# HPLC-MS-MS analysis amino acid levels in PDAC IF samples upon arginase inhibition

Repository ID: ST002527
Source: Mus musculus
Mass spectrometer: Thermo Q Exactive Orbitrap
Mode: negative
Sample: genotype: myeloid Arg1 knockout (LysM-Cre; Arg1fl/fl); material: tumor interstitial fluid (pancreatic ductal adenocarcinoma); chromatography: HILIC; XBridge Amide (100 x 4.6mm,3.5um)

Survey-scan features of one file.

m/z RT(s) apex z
183.963 475 5.3e4 -
226.070 475 4.1e4 -
337.090 475 4.0e4 -
361.092 476 6.7e5 1
352.122 476 2.9e5 -
124.040 476 2.1e5 -
196.073 476 1.6e5 -
130.059 476 6.9e4 -
236.021 476 5.5e4 -
251.995 476 5.0e4 -
83.051 476 3.3e4 -
271.004 478 7.4e5 -
124.046 478 6.1e5 -
221.984 478 5.9e5 -
124.023 478 3.8e5 -
123.998 478 2.8e5 -
297.973 478 1.6e5 -
199.969 478 1.3e5 -
273.000 478 1.0e5 -
182.032 478 9.9e4 -
173.057 478 9.3e4 -
120.079 478 9.1e4 -
171.103 478 7.0e4 -
297.046 478 6.2e4 -
191.995 478 6.1e4 -
285.083 478 5.5e4 -
136.991 478 5.1e4 -
89.002 479 6.6e5 -
287.052 479 5.8e5 -
253.093 479 2.0e5 -
134.028 479 1.9e5 -
281.997 479 1.8e5 -
163.025 479 1.6e5 -
316.035 479 1.6e5 -
298.024 479 1.4e5 -
288.974 479 1.4e5 -
132.030 479 1.0e5 -
346.991 479 7.2e4 -
81.953 479 7.2e4 -
63.962 479 4.9e4 -
158.046 479 4.3e4 -
206.010 480 7.4e5 -
123.367 480 1.6e5 -
181.029 480 1.6e5 -
374.037 480 1.6e5 -
106.981 480 1.2e5 -
193.072 480 1.2e5 -
122.033 480 9.2e4 -
411.993 480 8.9e4 -
116.086 480 8.6e4 -
207.969 480 5.9e4 -
254.034 480 4.8e4 -
299.098 480 3.8e4 -
89.034 482 2.7e5 -
92.034 482 2.6e5 -
89.001 482 2.5e5 -
124.652 482 1.7e5 -
134.895 482 1.3e5 -
157.087 482 5.5e4 -
124.017 483 3.0e5 -
173.082 483 2.5e5 -
124.018 483 2.4e5 -
334.082 483 2.4e5 -
124.296 483 1.8e5 -
499.051 483 1.2e5 -
171.066 483 1.2e5 -
127.015 483 9.1e4 -
295.085 483 7.4e4 -
287.098 483 6.6e4 -
223.981 483 5.4e4 -
139.051 483 4.8e4 -
327.233 483 4.8e4 -
119.976 485 2.2e5 -
89.200 485 1.4e5 -
124.031 485 9.2e4 -
259.130 485 8.9e4 -
123.983 485 6.7e4 -
322.083 485 4.4e4 -
325.095 486 3.5e5 -
317.109 486 2.8e5 -
123.719 486 2.1e5 -
271.103 486 1.9e5 -
114.059 486 1.6e5 -
175.061 486 1.5e5 -
114.051 486 1.4e5 -
323.079 486 1.2e5 -
175.025 486 9.3e4 -
345.104 486 8.2e4 -
327.057 486 7.8e4 -
371.137 486 7.2e4 -
114.089 486 7.0e4 -
158.939 486 5.5e4 -
198.090 486 3.5e4 -
159.030 487 3.1e5 -
128.072 487 2.6e5 -
124.298 487 1.9e5 -
241.093 487 1.1e5 -
118.030 487 1.1e5 -
244.067 487 8.4e4 -
87.045 487 6.0e4 -
119.067 489 2.9e5 -
292.036 489 2.6e5 -
212.033 489 9.7e4 -
196.059 489 8.9e4 -
115.053 489 7.4e4 -
364.092 489 6.8e4 -
135.075 489 6.3e4 -
119.073 489 6.1e4 -
189.077 489 5.7e4 -
159.103 489 5.6e4 -
122.074 489 5.5e4 -
157.062 489 5.2e4 -
100.004 489 4.8e4 -
95.025 489 4.2e4 -
89.001 490 5.3e5 -
315.093 490 4.8e5 1
89.046 490 4.3e5 -
159.066 490 1.9e5 -
68.014 490 1.2e5 -
300.133 490 1.0e5 -
261.055 490 9.0e4 -
224.023 490 9.0e4 -
89.417 490 6.5e4 -
203.083 490 5.3e4 -
353.096 490 5.0e4 -
60.020 490 4.9e4 -
329.110 490 4.5e4 -
218.047 490 4.2e4 -
185.082 490 3.5e4 -
89.201 492 3.7e5 -
89.034 492 2.8e5 -
89.015 492 2.7e5 -
132.946 492 2.4e5 -
369.121 492 2.4e5 -
129.024 492 1.8e5 -
89.053 492 1.4e5 -
294.119 492 1.2e5 -
179.047 492 1.1e5 -
169.008 492 1.1e5 -
126.056 492 8.2e4 -
202.073 492 8.1e4 -
173.046 492 7.9e4 -
116.929 492 7.7e4 -
138.093 492 7.4e4 -
368.125 492 7.2e4 -
187.061 492 4.9e4 -
156.005 492 4.2e4 -
109.041 492 4.0e4 -
208.934 492 3.9e4 -
141.062 492 3.6e4 -
89.002 493 5.3e5 -
204.034 493 2.3e5 -
99.045 493 1.4e5 -
95.014 493 1.2e5 -
321.047 493 6.1e4 -
130.059 493 5.7e4 -
222.111 493 5.4e4 -
158.995 493 5.3e4 -
296.135 493 5.0e4 -
228.081 495 6.5e5 1
335.050 495 6.2e5 -
102.056 495 4.5e5 -
275.054 495 3.8e5 -
209.030 495 3.3e5 -
309.083 495 2.8e5 1
347.085 495 2.8e5 -
337.055 495 2.5e5 -
120.012 495 1.9e5 1
218.067 495 1.9e5 -
371.083 495 1.7e5 -
207.051 495 1.6e5 -
98.007 495 1.4e5 -
139.026 495 1.3e5 -
408.145 495 1.0e5 -
359.049 495 1.0e5 -
205.053 495 8.2e4 -
264.998 495 7.8e4 -
150.031 495 7.4e4 -
297.048 495 6.6e4 -
222.062 495 6.5e4 -
183.016 495 6.4e4 -
341.109 495 6.3e4 -
195.087 495 5.4e4 -
121.039 495 5.0e4 -
146.983 495 4.5e4 -
146.054 495 4.4e4 -
132.092 495 3.5e4 -
225.062 496 7.1e5 1
168.018 496 2.8e5 -
366.110 496 2.4e5 -
315.041 496 2.2e5 1
83.014 496 1.2e5 -
277.051 496 1.2e5 -
134.047 496 1.1e5 -
187.109 496 1.0e5 -
200.056 496 1.0e5 -
359.120 496 8.6e4 -
156.998 496 8.4e4 -
264.058 496 7.8e4 -
283.030 496 6.9e4 -
